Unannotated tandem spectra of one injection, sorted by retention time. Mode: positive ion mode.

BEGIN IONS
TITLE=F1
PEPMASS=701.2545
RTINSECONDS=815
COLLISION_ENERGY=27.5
91.0581 27
149.0451 15
167.0558 52
168.0544 15
169.0526 14
209.1026 21
221.0847 20
225.0434 70
226.0430 35
227.0399 38
239.0954 100
240.0956 60
241.0917 48
242.0924 14
281.1427 15
285.1012 14
295.1036 13
296.1041 11
299.0624 33
300.0624 34
301.0591 33
302.0593 14
END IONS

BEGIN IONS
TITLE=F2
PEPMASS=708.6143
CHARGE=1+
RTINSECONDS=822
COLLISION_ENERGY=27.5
55.0282 3
55.0295 5
83.0862 3
90.9770 3
97.0061 12
97.0094 6
226.9514 4
232.8967 5
232.9083 4
242.9259 3
300.8953 8
368.8829 4
439.2036 11
495.2668 100
551.2879 5
551.3298 90
555.3212 8
607.3932 58
611.3851 5
650.8519 4
663.4536 10
667.4495 9
END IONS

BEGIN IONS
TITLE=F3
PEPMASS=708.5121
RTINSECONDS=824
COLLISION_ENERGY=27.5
55.0296 4
57.0708 3
97.0066 9
216.9228 3
226.9521 3
232.8971 9
232.9085 4
237.0025 3
242.9266 5
279.8047 3
300.8959 9
368.8824 4
439.2040 12
464.3811 3
495.2668 96
551.3297 100
551.5466 3
555.3251 9
607.3922 60
611.3868 15
663.4536 8
667.4496 8
END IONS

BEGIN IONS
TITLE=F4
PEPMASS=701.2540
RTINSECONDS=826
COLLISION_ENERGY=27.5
66.0599 56
91.0580 29
97.0083 18
133.1048 12
149.0451 14
167.0557 73
169.0529 21
209.1029 23
221.0848 22
225.0433 85
226.0428 40
227.0406 22
239.0954 100
240.0955 51
241.0916 41
242.0938 12
285.1010 13
296.1042 14
299.0624 31
300.0625 29
301.0589 25
370.1241 12
END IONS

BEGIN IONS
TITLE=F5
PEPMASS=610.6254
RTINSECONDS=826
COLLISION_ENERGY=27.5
73.0477 13
91.0581 40
97.0071 8
133.1046 12
167.0560 16
221.0844 7
239.0954 44
281.2955 43
282.2796 100
285.0103 29
299.0627 27
299.3061 61
309.3271 45
310.3109 92
327.3375 65
345.0674 9
355.0703 75
356.0710 15
373.0823 11
415.1283 11
418.9956 8
565.5681 27
END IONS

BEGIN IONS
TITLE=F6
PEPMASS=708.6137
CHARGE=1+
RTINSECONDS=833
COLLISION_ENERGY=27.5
55.0296 5
57.0707 5
97.0066 10
121.1014 4
232.8972 6
240.0662 4
242.9258 7
295.7946 4
300.8961 8
322.1890 3
437.3568 6
439.2048 20
468.1378 3
495.2670 100
551.3300 91
555.3250 7
607.3920 38
611.3853 5
663.4540 9
672.1801 4
END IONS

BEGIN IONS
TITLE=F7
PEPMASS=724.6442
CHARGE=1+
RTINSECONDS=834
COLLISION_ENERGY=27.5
70.0659 2
88.0764 21
88.1128 100
END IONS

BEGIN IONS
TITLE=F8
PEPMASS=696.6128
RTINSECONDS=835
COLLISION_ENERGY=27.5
59.0612 4
60.0816 100
END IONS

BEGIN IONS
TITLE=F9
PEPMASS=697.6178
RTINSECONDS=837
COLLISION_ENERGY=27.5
59.0613 3
60.0564 5
60.0817 100
61.0769 10
61.0849 9
97.0069 8
99.0246 3
126.9863 2
133.1272 2
148.0739 3
167.0557 6
221.0848 3
225.0434 13
239.0831 3
239.0953 24
281.1420 4
295.1031 5
299.0618 6
408.7407 3
445.8636 3
472.3581 3
607.7032 3
END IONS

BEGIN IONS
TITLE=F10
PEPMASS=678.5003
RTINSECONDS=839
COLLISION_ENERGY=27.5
66.0390 41
67.0146 44
77.8967 35
97.0054 84
97.0086 100
102.0392 43
115.9486 47
162.1781 47
258.1504 42
270.9778 47
316.3209 59
345.0537 46
426.4547 52
428.8428 50
445.1388 55
505.2855 53
516.7343 58
541.3815 48
574.2086 48
614.3208 57
END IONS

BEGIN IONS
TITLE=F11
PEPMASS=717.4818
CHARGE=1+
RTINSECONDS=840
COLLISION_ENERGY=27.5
80.9486 100
89.0603 3
97.0061 3
97.0091 4
248.7206 2
381.3010 2
571.4695 2
659.5237 24
END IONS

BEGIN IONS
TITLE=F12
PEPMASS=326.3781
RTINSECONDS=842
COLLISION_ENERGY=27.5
57.0707 1
59.0500 4
71.0864 1
82.9456 1
88.0763 2
89.0605 1
97.0071 2
98.9848 45
101.0965 1
116.9953 1
117.0916 2
159.0420 11
174.9924 9
233.0370 2
235.0502 2
326.3786 100
END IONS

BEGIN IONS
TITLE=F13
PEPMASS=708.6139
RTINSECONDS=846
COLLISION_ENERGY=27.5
55.0295 5
89.0604 4
97.0080 22
144.8461 4
151.0486 3
179.0346 4
228.8885 5
232.8973 4
242.9262 5
262.0302 3
300.8955 7
402.0994 3
439.2033 13
495.2671 99
499.4928 3
551.3292 100
555.3215 7
607.3923 49
611.3878 6
663.4528 7
667.4495 8
678.0386 4
END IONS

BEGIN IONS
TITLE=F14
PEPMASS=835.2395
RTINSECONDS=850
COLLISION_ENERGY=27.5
73.0474 30
91.0580 100
133.1047 29
167.0557 57
209.1028 22
225.0431 33
239.0953 86
240.0953 35
241.0922 22
285.0103 34
299.0624 80
300.0623 57
301.0591 44
302.0600 18
355.0702 65
356.0710 69
357.0673 59
358.0679 38
359.0287 30
360.0291 19
361.0260 26
415.1280 21
END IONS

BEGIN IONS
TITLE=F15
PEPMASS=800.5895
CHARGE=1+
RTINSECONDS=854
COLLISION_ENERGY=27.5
62.0054 27
77.0671 26
97.0054 61
97.0090 100
151.8548 25
158.9644 33
184.0732 37
218.9197 32
226.9521 60
230.9549 26
258.1269 24
261.0718 27
264.9287 45
269.9510 24
294.7384 28
459.9818 31
662.1574 29
675.5775 34
679.0429 30
END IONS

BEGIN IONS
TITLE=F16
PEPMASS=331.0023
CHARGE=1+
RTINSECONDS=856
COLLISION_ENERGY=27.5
65.9246 13
65.9266 5
80.9485 8
90.9772 2
97.0063 4
98.9847 100
116.9951 3
159.0208 2
159.0420 27
174.9924 6
176.9895 12
178.9023 2
215.0836 3
END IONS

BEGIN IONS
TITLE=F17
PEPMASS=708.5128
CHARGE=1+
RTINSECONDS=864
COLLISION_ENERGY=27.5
55.0296 5
57.0707 3
97.0078 17
198.1610 3
216.9238 4
232.8970 6
232.9079 3
300.8949 5
386.4680 3
439.2036 16
495.2672 98
497.0790 3
527.7677 3
536.7941 3
551.3300 100
555.3241 9
594.2165 3
607.3921 46
611.3865 10
663.4530 11
667.4490 7
700.0850 4
END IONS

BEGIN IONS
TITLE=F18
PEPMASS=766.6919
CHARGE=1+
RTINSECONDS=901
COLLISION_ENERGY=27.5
60.0816 5
97.0073 5
102.1283 100
END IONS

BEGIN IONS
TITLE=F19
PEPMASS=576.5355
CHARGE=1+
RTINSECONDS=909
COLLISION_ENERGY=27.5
62.9240 28
81.0706 47
83.0863 32
97.0055 75
97.0088 100
147.1169 31
197.9229 29
203.1377 29
253.0641 28
319.3778 32
END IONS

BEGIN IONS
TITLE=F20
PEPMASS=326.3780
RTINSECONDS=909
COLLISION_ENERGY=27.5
57.0706 1
59.0500 4
88.0764 2
97.0076 3
98.9847 66
117.0914 2
159.0420 17
174.9925 13
233.0368 1
235.0500 4
251.0007 2
326.3786 100
END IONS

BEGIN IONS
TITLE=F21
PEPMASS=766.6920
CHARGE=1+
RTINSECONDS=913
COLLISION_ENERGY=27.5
60.0816 3
97.0055 2
97.0090 3
102.1283 100
END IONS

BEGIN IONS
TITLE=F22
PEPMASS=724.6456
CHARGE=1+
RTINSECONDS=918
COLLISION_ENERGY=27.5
59.0612 8
60.0565 5
60.0816 100
88.1127 3
97.0055 7
97.0090 8
224.2620 2
228.7836 4
243.8521 2
416.1475 2
424.4081 2
452.3817 4
557.4193 3
END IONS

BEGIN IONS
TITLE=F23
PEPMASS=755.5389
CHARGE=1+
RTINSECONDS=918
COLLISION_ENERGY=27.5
71.0500 3
83.0863 3
88.1129 2
90.0920 3
90.9773 10
95.0861 2
97.0081 5
111.1037 2
132.8531 2
135.0806 3
194.9633 2
248.0067 2
383.3160 6
405.2986 5
409.3315 10
431.3152 11
513.6738 3
577.5191 10
599.5028 10
611.0284 2
687.5546 100
END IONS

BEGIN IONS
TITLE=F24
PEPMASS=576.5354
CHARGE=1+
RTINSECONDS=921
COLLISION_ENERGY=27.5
52.0761 28
72.8925 33
95.0863 45
97.0083 100
128.1428 31
128.9539 55
130.1689 39
154.0322 31
186.0264 44
END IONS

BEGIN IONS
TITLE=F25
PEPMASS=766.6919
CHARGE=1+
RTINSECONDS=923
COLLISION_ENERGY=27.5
60.0817 5
97.0082 6
102.1283 100
END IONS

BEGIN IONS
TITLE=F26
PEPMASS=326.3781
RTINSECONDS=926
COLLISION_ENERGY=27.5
59.0500 3
88.0762 1
97.0063 5
98.9848 59
116.9952 1
117.0914 2
159.0420 14
174.9924 10
183.1021 1
326.3785 100
END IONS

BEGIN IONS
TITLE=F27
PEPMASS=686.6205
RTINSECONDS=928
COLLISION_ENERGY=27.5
67.0549 26
73.0474 24
83.0143 31
91.0579 68
97.0055 30
97.0083 62
133.1047 26
167.0555 35
218.9204 28
223.0630 29
225.0434 50
239.0957 27
241.0925 28
299.0623 42
355.0702 50
359.0284 82
360.0288 47
361.0266 100
431.0857 44
448.0503 23
595.3453 23
626.9806 29
END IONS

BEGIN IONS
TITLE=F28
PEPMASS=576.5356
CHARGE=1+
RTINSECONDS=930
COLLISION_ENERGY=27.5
77.8941 17
97.0085 100
108.9268 18
128.9539 32
179.8868 21
229.7392 21
244.1359 19
343.1150 19
461.7084 20
472.4120 18
496.2835 23
504.6084 20
521.6844 21
END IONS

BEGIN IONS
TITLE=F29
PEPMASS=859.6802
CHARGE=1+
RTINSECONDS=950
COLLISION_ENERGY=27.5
90.9772 16
97.0066 100
158.9644 12
185.9677 12
284.0295 12
343.7802 12
486.2945 11
551.9915 12
766.7906 12
839.2803 14
859.6752 54
END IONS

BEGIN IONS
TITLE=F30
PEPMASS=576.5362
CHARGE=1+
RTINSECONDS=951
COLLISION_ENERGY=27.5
74.9666 43
81.0707 91
89.0603 48
97.0066 100
128.9538 68
181.1867 41
183.1303 39
188.0729 43
195.0164 41
202.1073 50
202.9769 39
221.7902 44
273.9410 55
400.9160 50
487.3663 55
491.4650 50
514.9074 56
END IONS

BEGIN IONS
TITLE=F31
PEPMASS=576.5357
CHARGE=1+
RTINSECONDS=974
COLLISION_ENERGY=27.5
67.0550 32
69.0706 49
83.0861 47
89.0602 49
95.0860 40
97.0066 100
97.1017 42
98.9452 32
102.0920 32
103.9667 37
105.8850 35
177.0723 36
178.1245 39
271.9260 37
272.1918 43
319.1338 36
375.7673 37
475.5578 38
480.5435 37
493.9467 37
515.4389 35
540.9919 37
END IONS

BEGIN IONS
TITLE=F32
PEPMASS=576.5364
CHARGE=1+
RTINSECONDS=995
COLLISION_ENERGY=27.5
69.0708 41
87.8771 29
95.0861 36
96.0894 31
97.0057 100
97.0090 76
102.0920 51
104.8705 31
109.0332 29
123.1173 47
142.8243 33
218.2322 33
330.2733 32
407.8080 38
472.3241 35
END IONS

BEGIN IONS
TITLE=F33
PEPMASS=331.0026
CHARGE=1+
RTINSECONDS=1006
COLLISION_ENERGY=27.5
80.9486 6
97.0067 5
98.9848 100
100.9891 2
159.0209 3
159.0421 23
174.9926 5
176.9896 11
178.9023 2
215.0840 3
END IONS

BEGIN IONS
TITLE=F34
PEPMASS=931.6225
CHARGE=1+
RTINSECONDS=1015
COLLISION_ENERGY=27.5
90.9774 1
97.0067 2
916.5978 1
931.6227 100
END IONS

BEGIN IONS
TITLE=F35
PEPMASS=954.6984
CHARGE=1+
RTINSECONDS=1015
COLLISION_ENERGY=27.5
90.9773 23
97.0069 61
158.9643 27
216.9231 62
226.9515 63
352.8986 33
410.8573 16
420.8857 15
464.2355 36
465.2432 51
517.2009 47
520.2985 60
521.3070 71
573.2649 56
576.3608 100
577.3676 88
629.3267 39
632.4237 74
633.4323 58
685.3883 22
688.4855 68
689.4921 20
END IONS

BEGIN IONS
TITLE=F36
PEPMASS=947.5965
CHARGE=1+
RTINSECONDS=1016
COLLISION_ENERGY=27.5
65.9577 1
74.0972 2
97.0060 3
97.0091 3
126.9449 1
139.9398 1
158.9651 3
271.1837 1
333.8460 1
426.3809 1
444.1807 1
519.9805 1
748.6631 2
932.5719 2
936.6522 1
936.8297 1
947.5966 100
END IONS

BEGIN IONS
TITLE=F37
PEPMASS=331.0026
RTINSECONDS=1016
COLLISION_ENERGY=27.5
66.0359 12
80.9486 3
98.9848 100
100.9890 3
116.9951 2
159.0209 3
159.0421 21
174.9924 5
176.9896 10
178.9026 3
215.0837 4
237.0468 2
END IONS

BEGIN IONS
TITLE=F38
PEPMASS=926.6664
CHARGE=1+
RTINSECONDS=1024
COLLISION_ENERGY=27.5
165.0913 9
191.1436 5
409.1811 8
461.1393 11
464.2360 21
465.2436 40
517.2025 28
520.2985 60
521.3062 51
535.2844 4
561.3361 4
573.2646 33
576.3611 100
577.3690 65
617.4022 7
629.3273 16
632.4236 64
633.4313 38
673.4641 7
685.3901 10
688.4860 61
689.4943 20
END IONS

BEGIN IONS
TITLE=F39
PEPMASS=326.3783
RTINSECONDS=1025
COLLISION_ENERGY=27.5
57.0708 1
59.0500 4
88.0762 2
97.0051 2
97.0086 5
98.9848 50
101.0966 1
117.0915 2
159.0421 12
174.9925 10
183.1023 1
233.0369 2
235.0501 2
326.3787 100
END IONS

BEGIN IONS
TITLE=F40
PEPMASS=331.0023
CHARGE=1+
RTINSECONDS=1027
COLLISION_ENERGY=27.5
80.9486 4
97.0068 4
98.9848 100
100.9890 3
159.0208 3
159.0420 28
174.9925 8
176.9895 13
178.9026 2
215.0843 2
237.0470 3
END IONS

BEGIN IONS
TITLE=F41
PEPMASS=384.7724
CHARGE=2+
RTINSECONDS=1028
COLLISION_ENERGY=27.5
62.0609 7
66.3927 11
66.3949 4
66.3996 3
66.4009 3
97.0082 6
102.0919 100
102.1282 4
103.0953 4
123.1172 18
128.1077 5
193.1389 6
202.1077 10
234.1784 9
273.0291 3
284.1857 5
302.1965 3
334.7270 5
338.3423 4
384.7727 32
585.3762 29
586.3787 6
END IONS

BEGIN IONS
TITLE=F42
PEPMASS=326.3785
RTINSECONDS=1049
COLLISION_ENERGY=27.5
59.0500 3
88.0763 2
97.0063 4
98.9847 75
116.9952 2
117.0915 2
159.0420 18
174.9925 14
235.0504 3
326.3786 100
END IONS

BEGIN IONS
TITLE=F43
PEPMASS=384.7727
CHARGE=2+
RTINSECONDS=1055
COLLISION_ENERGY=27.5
62.0608 7
66.3901 3
66.3926 10
66.3985 5
66.4000 5
66.4015 4
81.0706 6
84.0813 3
88.1129 3
97.0082 5
102.0919 100
123.1172 17
128.1074 4
184.1701 5
202.1077 11
234.1779 12
273.0293 4
284.1856 8
334.7274 3
384.7727 45
585.3755 24
586.3780 6
END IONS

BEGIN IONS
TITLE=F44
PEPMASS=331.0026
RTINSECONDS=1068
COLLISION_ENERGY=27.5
80.9485 6
97.0057 2
98.9848 100
116.9952 4
159.0421 23
174.9922 8
176.9896 12
178.9026 2
215.0839 4
216.0871 3
237.0469 3
END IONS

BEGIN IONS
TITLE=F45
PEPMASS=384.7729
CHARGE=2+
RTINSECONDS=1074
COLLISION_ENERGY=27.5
62.0608 5
66.3915 6
66.3942 6
66.3989 3
66.4004 7
66.4019 4
81.0706 4
97.0073 6
102.0919 100
123.1172 18
128.1073 5
184.1701 3
193.1390 3
202.1077 11
234.1780 7
273.0292 6
284.1861 7
334.7279 4
384.7727 36
585.3752 21
586.3788 5
707.4841 3
END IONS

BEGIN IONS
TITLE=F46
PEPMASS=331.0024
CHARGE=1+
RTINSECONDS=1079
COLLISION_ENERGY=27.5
80.9486 7
97.0069 3
98.9848 100
116.9951 3
159.0208 3
159.0421 26
174.9924 7
176.9895 14
178.9020 3
215.0836 3
237.0475 3
END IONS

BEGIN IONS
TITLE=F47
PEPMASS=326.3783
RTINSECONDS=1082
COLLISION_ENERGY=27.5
59.0501 3
66.0487 4
66.0506 3
88.0764 2
97.0061 2
98.9848 72
101.0967 2
116.9952 2
117.0913 2
159.0420 18
174.9926 15
183.1021 2
233.0366 2
235.0502 3
251.0008 1
326.3786 100
END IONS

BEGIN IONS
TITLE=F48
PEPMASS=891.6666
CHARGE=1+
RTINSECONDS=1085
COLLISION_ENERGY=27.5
81.0706 2
88.1127 4
90.9772 3
95.0861 2
97.0066 2
135.1173 2
237.2218 3
547.4734 19
569.4554 27
823.6800 100
END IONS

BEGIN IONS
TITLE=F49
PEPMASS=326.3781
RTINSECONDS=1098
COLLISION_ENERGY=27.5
59.0500 5
66.0625 8
71.0863 2
88.0764 1
97.0058 2
98.9848 63
101.0969 1
116.9952 2
117.0913 4
159.0421 16
174.9925 12
233.0365 1
235.0501 2
326.3786 100
END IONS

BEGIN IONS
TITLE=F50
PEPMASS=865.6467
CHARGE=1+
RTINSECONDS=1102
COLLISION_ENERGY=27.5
83.0863 3
88.1128 4
90.9772 4
95.0862 2
97.0066 6
109.1018 2
519.4419 7
521.4583 8
541.4243 12
543.4399 10
549.4885 6
571.4702 6
797.6642 100
END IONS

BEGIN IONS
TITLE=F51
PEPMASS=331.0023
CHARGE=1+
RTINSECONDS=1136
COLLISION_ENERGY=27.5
80.9485 5
97.0061 5
98.9848 100
100.9891 3
116.9951 3
159.0207 2
159.0420 24
174.9926 6
176.9898 11
178.9024 3
215.0833 2
216.0869 2
237.0468 2
275.1410 2
END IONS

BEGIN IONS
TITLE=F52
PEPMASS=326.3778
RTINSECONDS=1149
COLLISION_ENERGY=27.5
59.0500 4
71.0863 1
88.0764 2
89.0603 1
97.0061 2
97.0089 1
98.9847 49
117.0911 2
159.0419 13
172.2063 1
174.9924 8
183.1023 1
235.0500 2
326.3786 100
END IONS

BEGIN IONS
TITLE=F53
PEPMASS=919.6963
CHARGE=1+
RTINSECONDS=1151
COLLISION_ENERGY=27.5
83.0863 2
88.1127 3
97.1019 2
547.4736 8
569.4549 11
575.5047 12
597.4863 21
851.7112 100
END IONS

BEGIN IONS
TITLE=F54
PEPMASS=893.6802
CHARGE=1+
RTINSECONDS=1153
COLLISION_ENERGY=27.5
88.1128 3
90.9773 3
95.0862 2
547.4735 6
549.4888 12
569.4556 11
571.4710 16
825.6958 100
END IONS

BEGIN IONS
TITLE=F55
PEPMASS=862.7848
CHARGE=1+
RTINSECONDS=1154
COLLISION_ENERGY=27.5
60.0565 7
60.0817 100
97.0050 2
97.0085 9
228.9230 3
575.5049 2
END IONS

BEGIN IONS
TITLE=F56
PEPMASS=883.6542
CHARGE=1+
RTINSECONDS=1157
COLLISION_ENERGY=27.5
80.0502 2
80.9486 100
97.0062 5
547.4753 3
549.4894 6
569.4550 6
571.4713 8
825.6955 66
END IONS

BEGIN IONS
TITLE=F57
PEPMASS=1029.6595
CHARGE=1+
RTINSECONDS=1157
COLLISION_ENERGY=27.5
90.9773 100
97.0064 6
158.9645 98
226.9519 28
825.6964 6
END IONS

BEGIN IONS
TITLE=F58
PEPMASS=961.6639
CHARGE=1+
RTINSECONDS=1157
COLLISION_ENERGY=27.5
95.0861 2
97.0079 3
97.1018 2
547.4738 9
549.4893 12
569.4557 10
571.4706 18
825.6149 2
825.6954 100
END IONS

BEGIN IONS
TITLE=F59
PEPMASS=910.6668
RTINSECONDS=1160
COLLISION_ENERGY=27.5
69.0706 3
80.9485 6
81.0704 2
83.0862 4
87.0810 4
95.0861 6
97.0071 13
97.1017 2
107.9673 20
109.1018 2
116.1073 2
121.1014 2
134.0815 3
228.8202 3
237.2218 5
547.4729 5
549.4883 13
563.5046 2
569.4550 12
571.4718 16
825.6952 100
852.7154 3
END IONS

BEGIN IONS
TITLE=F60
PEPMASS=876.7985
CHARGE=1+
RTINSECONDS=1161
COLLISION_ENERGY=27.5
74.0609 3
74.0972 100
97.0082 2
END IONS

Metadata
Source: Homo sapiens
Instrument: Thermo Q Exactive Orbitrap
Study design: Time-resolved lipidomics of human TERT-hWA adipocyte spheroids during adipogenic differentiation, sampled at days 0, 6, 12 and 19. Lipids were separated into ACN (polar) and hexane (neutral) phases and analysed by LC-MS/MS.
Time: day 19
Treatment: adipogenic differentiation cocktail
Extract: hexane phase
Strain: TERT-hWA
Material: Adipocyte spheroids
Method: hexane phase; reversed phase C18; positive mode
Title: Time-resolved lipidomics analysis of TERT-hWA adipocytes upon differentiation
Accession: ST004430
